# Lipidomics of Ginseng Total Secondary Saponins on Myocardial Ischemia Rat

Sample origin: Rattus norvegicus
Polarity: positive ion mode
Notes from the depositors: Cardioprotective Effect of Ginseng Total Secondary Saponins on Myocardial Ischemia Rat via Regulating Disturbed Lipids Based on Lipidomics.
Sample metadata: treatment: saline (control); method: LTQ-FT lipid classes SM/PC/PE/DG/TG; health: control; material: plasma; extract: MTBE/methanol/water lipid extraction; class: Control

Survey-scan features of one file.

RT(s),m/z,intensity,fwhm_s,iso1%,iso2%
198,696.539,3.2e3,4,-,-
204,792.595,4.7e3,4,-,-
210,927.662,3.0e3,3,-,-
235,814.579,5.2e3,14,-,-
252,680.515,1.1e3,13,-,-
260,588.410,1.6e3,10,-,-
263,815.580,2.6e3,10,-,-
298,680.514,4.8e3,11,-,-
299,793.598,3.5e3,6,-,-
302,792.595,5.8e3,10,-,-
303,588.410,2.4e3,11,-,-
307,703.500,1.1e3,10,-,-
313,792.596,1.8e3,5,-,-
322,792.596,4.6e3,3,39,-
329,555.527,2.2e3,4,-,-
336,588.410,1.8e3,12,-,-
362,588.410,1.9e3,19,-,-
365,594.161,1.4e3,21,-,-
368,680.515,1.5e3,7,-,-
384,577.135,5.1e3,4,-,-
384,815.582,4.2e3,10,-,-
387,792.595,2.0e3,5,-,-
414,410.327,4.7e3,5,-,-
416,525.318,2.5e3,5,-,-
427,816.584,1.8e3,8,-,-
437,701.470,9.0e2,21,-,-
440,927.662,4.9e3,7,54,-
440,566.428,1.9e3,8,-,-
444,588.410,3.4e3,16,-,-
446,816.585,2.6e3,12,-,-
450,809.623,2.5e3,7,-,-
455,696.539,2.5e3,20,-,-
473,992.584,3.3e3,8,-,-
476,509.343,3.1e3,5,-,-
496,815.581,4.2e3,6,-,-
502,522.330,5.6e3,7,-,-
502,522.418,3.2e3,6,-,-
502,522.391,2.9e3,6,-,-
505,522.313,3.5e3,13,-,-
518,905.678,1.6e3,7,-,-
520,927.661,4.7e3,8,-,-
521,696.538,3.1e3,11,-,-
522,681.517,1.3e3,9,-,-
523,530.358,3.8e3,7,-,-
524,508.364,1.8e3,6,-,-
528,589.413,1.3e3,4,-,-
532,594.161,2.2e3,5,-,-
537,524.391,4.7e3,6,-,-
539,524.434,1.8e3,8,-,-
541,927.663,4.7e3,6,-,-
542,482.324,5.5e3,4,-,-
563,567.403,5.8e3,6,-,-
576,403.233,5.5e3,5,-,-
579,696.537,5.2e3,9,-,-
598,403.233,5.5e3,18,-,-
601,594.160,3.2e3,13,-,-
602,568.388,3.1e3,7,-,-
605,701.471,2.3e3,7,-,-
612,832.635,5.3e3,5,-,-
620,403.233,6.1e3,7,-,-
627,566.428,5.7e3,39,-,-
637,722.413,5.6e3,3,-,-
639,496.340,2.3e3,12,-,-
652,545.402,6.0e3,6,-,-
653,463.319,5.6e3,10,-,-
671,820.521,3.8e3,7,-,-
674,762.527,5.4e3,8,-,-
681,405.300,3.6e3,6,-,-
683,441.189,3.8e3,11,-,-
683,442.389,2.4e3,4,-,-
684,624.447,4.8e3,5,-,-
688,773.558,4.2e3,5,-,-
692,762.527,4.8e3,6,-,-
837,588.410,5.8e3,7,-,-
837,731.492,5.8e3,6,-,-
1000,696.538,4.1e3,5,-,-
1005,870.761,6.0e3,7,-,-
1006,942.848,5.5e3,13,-,-
1009,696.537,4.0e3,5,-,-
1012,899.790,5.8e3,13,-,-
1015,811.604,4.3e3,18,-,-
1017,577.519,6.0e3,7,-,-
1017,762.528,5.6e3,16,-,-
1037,888.838,5.4e3,9,-,-
1038,681.518,3.5e3,7,-,-
1040,950.891,4.4e3,8,-,-
1042,848.770,4.6e3,24,-,-
1043,696.538,5.0e3,13,-,-
1044,897.773,5.8e3,41,-,-
1045,681.517,3.7e3,11,-,-
1049,717.467,3.7e3,10,-,-
1051,589.413,5.0e3,17,-,-
1052,899.790,4.7e3,19,-,-
1052,923.791,4.7e3,9,-,-
1052,767.562,2.8e3,8,-,-
1054,786.601,5.4e3,14,-,-
1054,921.774,5.1e3,16,-,-
1055,403.233,5.4e3,20,-,-
1059,888.875,4.9e3,7,-,-
1059,894.756,3.4e3,11,-,-
1059,876.839,2.2e3,11,-,-
1062,803.543,3.7e3,17,-,-
1063,762.528,5.6e3,35,-,-
1063,811.605,4.5e3,13,-,-
1065,589.413,3.8e3,4,-,-
1069,681.518,5.9e3,11,-,-
1069,717.467,5.0e3,9,-,-
1069,911.805,5.6e3,11,-,-
1071,899.790,4.4e3,46,-,-
1079,762.528,5.3e3,34,-,-
1079,923.790,3.4e3,18,-,-
1080,758.569,5.9e3,34,-,-
1080,413.266,4.8e3,18,-,-
1080,767.563,3.4e3,8,-,-
1081,679.489,1.8e3,8,-,-
1082,848.770,5.2e3,23,-,-
1083,566.382,2.7e3,20,-,-
1084,803.543,4.9e3,43,-,-
1084,717.467,3.5e3,7,-,-
1085,811.604,5.6e3,4,-,-
1086,849.774,3.3e3,10,-,-
1086,703.499,2.9e3,10,-,-
1090,577.519,5.0e3,30,-,-
1090,403.233,4.2e3,19,-,-
1093,767.563,3.5e3,5,-,-
1094,900.802,4.2e3,22,-,-
1096,701.474,1.8e3,10,-,-
1098,782.569,5.5e3,14,-,-
1098,703.500,3.4e3,8,-,-
1099,622.576,3.0e3,7,-,-
1102,681.518,4.0e3,31,-,-
1102,894.754,3.2e3,29,-,-
1103,924.805,3.0e3,5,-,-
1104,897.774,3.8e3,14,-,-
1105,589.413,4.8e3,22,-,-
1107,900.802,4.4e3,9,-,-
1110,936.887,5.6e3,9,-,-
1110,901.805,3.5e3,6,-,-
1116,877.806,4.7e3,29,-,-
1116,1013.931,4.1e3,12,-,-
1119,589.413,4.7e3,11,-,-
1124,803.543,4.3e3,16,-,-
1125,681.519,4.0e3,9,-,-
1125,900.802,4.0e3,20,-,-
1126,762.528,5.0e3,12,-,-
1126,782.568,4.4e3,18,-,-
1126,403.233,2.6e3,8,-,-
1127,897.772,3.8e3,7,-,-
1129,921.774,4.4e3,30,-,-
1133,918.885,4.4e3,7,-,-
1134,811.604,5.3e3,49,-,-
1136,703.500,3.8e3,30,-,-
1137,1000.929,3.5e3,8,-,-
1140,589.413,3.7e3,23,-,-
1143,900.802,5.4e3,19,-,-
1143,475.325,3.1e3,41,-,-
1144,876.804,5.8e3,19,-,-
1144,899.789,3.7e3,23,-,-
1144,767.563,3.7e3,27,-,-
1146,923.791,3.4e3,27,-,-
1147,403.232,3.1e3,31,-,-
1147,794.602,2.7e3,9,-,-
1147,679.487,1.7e3,5,-,-
1149,577.519,5.3e3,58,-,-
1151,413.266,5.0e3,26,-,-
1151,901.806,2.6e3,16,-,-
1156,475.326,3.8e3,16,-,-
1160,894.756,3.1e3,9,-,-
1161,810.625,3.7e3,24,-,-
1165,782.569,5.7e3,5,-,-
1168,899.790,3.3e3,10,-,-
1170,848.770,3.6e3,25,-,-
1171,803.543,4.6e3,57,-,-
1171,475.326,3.3e3,16,-,-
1173,894.755,3.7e3,34,-,-
1173,810.627,3.3e3,5,-,-
1174,566.381,3.4e3,12,-,-
1177,786.601,5.3e3,46,-,-
1178,923.791,2.4e3,5,-,-
1179,413.266,5.1e3,6,-,-
1180,696.538,6.0e3,20,-,-
1180,577.519,5.9e3,14,-,-
1182,897.773,5.3e3,10,-,-
1182,810.627,2.0e3,4,-,-
1184,589.413,4.6e3,25,-,-
1185,806.571,3.8e3,5,-,-
1187,950.912,5.2e3,13,-,-
1189,794.602,3.6e3,10,-,-
1190,951.915,3.7e3,12,-,-
1190,877.806,3.5e3,26,-,-
1191,899.789,5.0e3,11,-,-
1193,810.625,2.5e3,7,-,-
1194,923.789,4.1e3,12,-,-
1194,767.562,2.7e3,15,-,-
1195,413.266,4.7e3,22,-,-
1200,703.500,3.8e3,12,-,-
1204,759.571,2.3e3,4,-,-
1206,922.787,5.1e3,6,-,-
1211,1016.959,6.1e3,14,-,-
1214,767.561,3.2e3,15,-,-
